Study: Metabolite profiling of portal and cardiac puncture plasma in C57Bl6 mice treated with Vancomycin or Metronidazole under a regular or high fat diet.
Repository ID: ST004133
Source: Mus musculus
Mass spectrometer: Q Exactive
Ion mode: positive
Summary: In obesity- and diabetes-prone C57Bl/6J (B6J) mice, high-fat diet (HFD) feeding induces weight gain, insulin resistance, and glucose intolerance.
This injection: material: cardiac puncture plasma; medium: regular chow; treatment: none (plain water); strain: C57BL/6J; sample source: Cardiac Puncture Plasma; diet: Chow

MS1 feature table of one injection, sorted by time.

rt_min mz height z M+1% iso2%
6.75 84.507 2.4e6 - - -
6.75 84.619 1.1e6 - - -
6.75 84.505 1.1e6 - - -
6.75 189.889 3.7e5 - - -
6.75 159.976 1.9e5 - - -
6.75 189.639 9.1e5 2 18 -
6.75 84.059 2.8e5 - - -
6.76 84.507 2.4e6 - - -
6.76 84.617 6.2e5 - - -
6.76 270.216 3.7e5 - - -
6.76 425.284 2.1e5 - - -
6.77 746.562 1.8e6 1 57 -
6.77 124.999 1.8e5 - - -
6.78 400.339 2.2e6 1 29 3
6.78 744.584 2.1e6 1 47 -
6.78 769.552 3.9e5 2 84 -
6.78 781.045 3.3e5 1 58 -
6.78 413.799 2.1e5 - - -
6.78 84.285 1.9e5 - - -
6.78 775.559 2.1e5 - - -
6.78 81.391 2.1e5 - - -
6.78 776.607 1.8e5 - - -
6.79 746.599 2.5e6 1 51 13
6.79 81.393 3.4e5 - - -
6.79 114.066 2.6e5 - - -
6.79 380.253 1.9e5 - - -
6.79 81.616 7.9e5 - - -
6.79 718.567 7.3e5 1 46 -
6.79 716.552 3.3e5 1 38 -
6.79 771.060 1.9e5 - - -
6.80 234.097 7.8e5 - - -
6.80 564.355 7.3e5 1 35 -
6.80 232.081 6.8e5 1 13 -
6.80 774.555 4.2e5 - - -
6.80 754.529 3.4e5 1 51 -
6.80 81.728 3.3e5 - - -
6.80 81.727 1.8e5 - - -
6.80 204.075 1.7e5 - - -
6.80 206.091 1.1e6 1 12 -
6.80 749.580 2.6e5 - - -
